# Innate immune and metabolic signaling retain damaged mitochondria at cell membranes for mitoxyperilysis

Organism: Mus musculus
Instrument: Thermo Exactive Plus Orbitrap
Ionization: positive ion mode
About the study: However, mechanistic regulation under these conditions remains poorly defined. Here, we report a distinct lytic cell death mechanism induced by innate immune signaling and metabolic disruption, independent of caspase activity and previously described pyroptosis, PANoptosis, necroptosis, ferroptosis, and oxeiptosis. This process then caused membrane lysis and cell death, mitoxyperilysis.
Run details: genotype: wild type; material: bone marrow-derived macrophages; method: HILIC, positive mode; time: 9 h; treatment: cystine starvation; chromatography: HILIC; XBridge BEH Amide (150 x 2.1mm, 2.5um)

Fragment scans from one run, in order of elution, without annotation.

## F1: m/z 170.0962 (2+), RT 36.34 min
170.0964=100
111.0917=14
93.0572=9
92.0494=9
163.9769=2
70.0652=2
68.0495=1
59.0606=1
145.9665=1

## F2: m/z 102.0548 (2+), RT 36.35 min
56.0498=100
84.0444=29
102.0550=24
58.0735=15
57.0701=14
60.0810=14
60.0446=14
74.0600=7
84.0807=4
58.0654=3
85.0284=3
74.0963=2
85.0647=2

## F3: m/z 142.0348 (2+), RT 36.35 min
119.0189=100
142.0349=72
160.0455=27
137.0295=27
101.0083=21
118.0348=8
124.0243=8
136.0455=7
60.0446=6
100.0242=3
83.0854=3
82.9976=1
72.0808=1
118.9672=1
114.0914=1

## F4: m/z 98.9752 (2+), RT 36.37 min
56.9651=100
98.9753=56
116.9859=45
71.0492=3

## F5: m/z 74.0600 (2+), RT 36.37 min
74.0600=100
57.0338=27
56.0498=13

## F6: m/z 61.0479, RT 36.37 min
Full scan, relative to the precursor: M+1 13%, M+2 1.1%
61.0480=100
61.0417=18

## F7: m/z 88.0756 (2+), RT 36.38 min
88.0757=100
70.0652=33
72.9981=4
60.0446=3
71.0492=2
71.0685=1
68.0496=1
91.6209=1
76.5151=1
91.6239=1

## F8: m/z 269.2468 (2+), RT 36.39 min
139.0026=100
157.0131=37
57.0701=34
69.0699=34
83.0855=30
97.1012=25
111.0077=20
121.1012=19
135.1168=19
95.0855=18
81.0698=18
149.1325=14
107.0855=13
71.0856=12
109.1012=11
219.2105=10
67.0543=10
97.0648=9
55.0545=9
93.0699=8
111.1168=8
123.1168=7
163.1480=7
111.0804=7
85.1012=6
125.0961=6
68.9971=5
79.0542=4

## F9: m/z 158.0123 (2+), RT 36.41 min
98.9753=100
116.9858=77
116.9719=41
134.9964=39
152.9692=15
56.9650=6
153.0070=5
134.9585=5
131.9953=3
57.9350=3
170.9797=3
93.9559=2
175.9850=2
116.0018=2
75.9452=2
97.9912=1
176.0227=1
134.0123=1

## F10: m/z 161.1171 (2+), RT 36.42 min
119.0189=100
87.0440=36
133.0647=27
137.0296=25
101.0083=18
105.0699=16
119.0855=8
133.1012=8
179.0400=7
57.0701=6
143.0357=3
119.9674=3
118.9677=2
91.0543=2
100.9715=2
81.0699=2
143.0859=2
119.9711=2
91.6228=2
59.0493=2
117.8913=2
179.0564=1
154.9646=1
108.5938=1
146.7850=1
101.9715=1
88.5160=1
61.4209=1

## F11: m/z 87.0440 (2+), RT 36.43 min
70.0652=100
87.0440=82
59.0494=14
69.0335=6
59.0606=6
53.0389=2
58.0654=2
53.0026=1

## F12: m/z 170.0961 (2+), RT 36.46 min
170.0964=100
111.0917=11
93.0573=8
92.0494=8
163.9770=2
145.9665=2
70.0652=1
59.0606=1
153.0698=1
68.0495=1

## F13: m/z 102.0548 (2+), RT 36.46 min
56.0498=100
84.0444=27
102.0549=23
60.0446=16
58.0735=14
57.0702=14
60.0810=12
74.0600=7
84.0807=4
58.0654=4
74.0964=3
85.0284=2
55.0546=2
91.6235=2

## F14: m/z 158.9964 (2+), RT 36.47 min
98.9753=100
116.9859=78
134.9964=41
72.0444=13
56.9651=11
131.0856=10
99.9787=8
114.0550=8
117.9891=6
153.9671=6
131.1179=5
153.0070=5
115.1231=4
117.0699=4
135.9569=4
136.0000=3
72.0808=3
91.0543=2
117.9753=2
117.9696=2
81.0699=2
71.0492=2

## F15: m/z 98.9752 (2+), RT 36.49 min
56.9651=100
98.9753=55
116.9859=42
71.0492=3

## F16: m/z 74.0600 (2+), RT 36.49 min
74.0600=100
57.0338=29
56.0498=12

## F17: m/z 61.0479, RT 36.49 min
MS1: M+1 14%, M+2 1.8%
61.0480=100
61.0417=18

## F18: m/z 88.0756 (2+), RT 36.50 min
88.0757=100
70.0652=31
72.9981=3
60.0446=2
71.0492=2
56.0497=1
71.0685=1

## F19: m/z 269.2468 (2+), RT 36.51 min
139.0026=100
157.0132=33
57.0702=30
69.0700=28
83.0855=26
97.1012=21
111.0076=18
81.0699=17
135.1168=17
95.0855=16
121.1012=14
149.1325=12
107.0855=11
93.0699=10
67.0543=9
55.0545=9
71.0855=9
97.0648=8
109.1012=8
219.2105=8
111.1169=8
123.1167=8
163.1481=7
111.0804=7
251.1792=5
85.1011=5
79.0542=4
68.9972=4

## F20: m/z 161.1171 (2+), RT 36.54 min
119.0190=100
87.0441=40
133.0648=28
137.0295=27
101.0084=19
119.0855=12
105.0700=10
133.1011=10
179.0402=6
119.9675=3
57.0701=3
120.0199=2
91.6218=2
179.0572=2
129.9588=2
179.8524=2
112.2774=2
96.9950=2
72.1498=2
85.8185=2
144.1026=2
99.4219=2
102.4260=2
128.8703=1
73.2208=1
56.6596=1
110.5245=1
78.3833=1

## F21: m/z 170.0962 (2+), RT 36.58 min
170.0964=100
111.0916=12
93.0573=9
92.0494=8
70.0652=2
163.9772=1
145.9667=1
59.0606=1

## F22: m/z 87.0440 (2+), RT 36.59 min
70.0652=100
87.0440=86
59.0494=12
69.0335=6
59.0607=6
53.0389=1
53.0025=1

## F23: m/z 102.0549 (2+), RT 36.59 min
56.0498=100
84.0444=27
102.0550=23
58.0735=15
60.0446=15
57.0702=15
60.0810=14
74.0600=6
84.0807=4
85.0284=4
74.0964=3
55.0546=3
58.0653=2
85.0647=2

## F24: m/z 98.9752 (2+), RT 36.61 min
56.9651=100
98.9753=53
116.9859=42
71.0492=3

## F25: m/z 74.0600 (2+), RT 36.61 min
74.0600=100
57.0338=28
56.0498=14

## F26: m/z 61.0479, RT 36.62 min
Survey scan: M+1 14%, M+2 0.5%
61.0480=100
61.0417=18

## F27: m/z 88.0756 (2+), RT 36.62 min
88.0757=100
70.0652=31
72.9981=4
60.0446=3
71.0492=3
71.0685=1
56.0498=1
91.6236=1

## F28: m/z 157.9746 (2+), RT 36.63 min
98.9753=100
116.9859=79
116.9719=41
134.9965=39
152.9693=16
56.9651=6
134.9586=4
131.9954=4
153.0070=3
57.9351=3
93.9560=2
170.9798=2
175.9851=2
75.9452=2
116.0016=2
134.0123=1

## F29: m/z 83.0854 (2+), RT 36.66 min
55.0546=100
83.0855=8
56.0498=5
53.0389=3
53.0026=3

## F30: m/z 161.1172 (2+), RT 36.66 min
119.0190=100
87.0441=45
137.0296=34
133.0648=31
101.0083=21
105.0699=12
133.1013=10
179.0404=8
57.0702=8
143.0360=6
119.0856=6
118.9676=6
59.0493=4
119.9675=3
55.0545=3
119.9712=2
179.0575=2
96.9952=2
72.0808=2
120.0197=2
154.9648=2
155.9649=2
91.6221=2
98.9753=2
111.7655=2
101.0710=2
109.4417=1
138.5875=1

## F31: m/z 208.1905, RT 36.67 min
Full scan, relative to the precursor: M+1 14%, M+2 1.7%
165.1384=100
142.0133=51
195.2020=48
139.9192=46
52.0311=37

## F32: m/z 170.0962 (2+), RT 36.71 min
170.0965=100
111.0917=12
92.0495=10
93.0573=8
163.9771=3
145.9666=2
70.0652=2
68.0495=1
153.0697=1

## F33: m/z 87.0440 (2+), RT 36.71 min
70.0652=100
87.0441=79
59.0494=16
59.0607=6
69.0335=5
53.0389=2
53.0025=1

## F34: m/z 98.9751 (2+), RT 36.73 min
56.9651=100
98.9753=52
116.9859=40
71.0492=3

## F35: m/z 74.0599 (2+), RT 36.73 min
74.0601=100
57.0338=31
56.0498=14

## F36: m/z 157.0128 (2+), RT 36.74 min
111.0077=100
139.0027=52
97.0648=38
68.9972=36
69.0700=32
113.1073=31
97.1013=27
111.0805=26
55.0546=20
139.0753=19
83.0855=15
95.0856=14
93.0700=12
121.1012=12
125.0962=6
79.0542=6
56.9651=6
81.0699=5
139.1120=5
83.0490=5
75.0552=5
142.0780=5
174.9918=4
111.1169=4
55.0182=3
87.0442=3
82.0345=3
57.0338=3

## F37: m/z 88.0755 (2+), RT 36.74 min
88.0757=100
70.0652=30
72.9981=4
60.0447=3
71.0492=2
71.0685=1

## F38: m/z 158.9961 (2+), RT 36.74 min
98.9754=100
116.9859=84
134.9965=45
72.0444=15
56.9651=11
131.0855=10
114.0550=7
99.9787=7
117.9892=5
153.0070=5
153.9672=5
131.1180=5
117.0697=4
117.9754=3
72.0808=3
115.1230=3
136.0002=3
113.0597=2
71.0492=2
116.1070=2
57.0701=2
98.0964=2
81.0698=2
91.0542=2
135.9568=2
114.9828=1
153.9723=1

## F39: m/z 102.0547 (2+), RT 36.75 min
56.0498=100
84.0444=25
102.0550=20
60.0446=16
58.0735=16
57.0702=14
60.0810=13
74.0600=7
85.0284=4
74.0964=3
58.0654=3
84.0808=3
85.0648=2

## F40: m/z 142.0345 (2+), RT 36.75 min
119.0189=100
142.0350=71
160.0454=29
137.0296=29
101.0083=23
118.0349=10
124.0244=9
136.0455=6
60.0446=6
83.0854=3
118.9673=3
97.0649=3
100.0243=2
116.9718=2
96.0888=1
96.0443=1
82.9978=1

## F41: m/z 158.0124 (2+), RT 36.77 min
98.9753=100
116.9859=79
116.9719=46
134.9965=39
152.9692=17
56.9651=6
134.9587=5
131.9954=4
153.0070=3
57.9351=3
75.9453=3
93.9560=3
170.9798=2
175.9852=2
116.0019=2
134.0124=1

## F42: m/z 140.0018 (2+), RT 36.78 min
98.9753=100
116.9859=75
134.9965=38
56.9651=14
153.0071=4
70.0005=2

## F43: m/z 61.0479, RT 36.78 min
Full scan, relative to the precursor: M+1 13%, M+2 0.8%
61.0480=100
61.0417=17

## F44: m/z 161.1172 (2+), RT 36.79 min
119.0190=100
133.0648=42
87.0440=42
137.0296=35
105.0699=21
101.0084=16
119.0855=12
133.1013=9
179.0402=7
91.6229=4
57.0702=4
119.9674=4
143.0355=4
118.9673=3
55.0545=3
118.9904=3
118.9821=3
59.0493=2
101.0708=2
179.0576=2
151.9548=2
89.1322=2
113.9637=2
170.6768=2
72.8439=2
73.5761=2
114.8387=2
103.5864=2

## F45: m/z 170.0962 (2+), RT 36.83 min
170.0964=100
111.0917=11
93.0573=8
92.0495=8
163.9771=2
145.9666=2
70.0652=2
91.6236=1
181.9877=1

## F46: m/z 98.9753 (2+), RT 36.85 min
56.9651=100
98.9753=53
116.9858=43
71.0492=3
81.0698=1
74.9753=1

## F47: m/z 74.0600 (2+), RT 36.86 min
74.0601=100
57.0338=29
56.0498=12

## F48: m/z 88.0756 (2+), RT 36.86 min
88.0757=100
70.0652=28
72.9981=3
60.0446=3
71.0492=1
76.5151=1
53.0389=1
56.0498=1

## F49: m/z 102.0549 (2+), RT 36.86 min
56.0498=100
84.0444=24
102.0550=22
60.0446=16
58.0735=14
57.0702=13
60.0810=12
74.0600=6
84.0809=4
85.0284=4
58.0654=3
74.0964=3
85.0648=2

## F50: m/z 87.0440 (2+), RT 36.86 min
70.0652=100
87.0441=97
59.0494=19
69.0336=7
59.0606=6
53.0389=2
58.0654=1
91.6227=1
104.6599=1
92.1688=1

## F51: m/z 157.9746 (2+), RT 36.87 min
98.9753=100
116.9859=81
116.9719=43
134.9965=39
152.9692=17
56.9651=6
131.9954=4
134.9586=4
153.0070=4
57.9351=3
93.9559=3
175.9852=2
75.9453=2
170.9797=2
116.0020=1
97.9913=1
134.0124=1
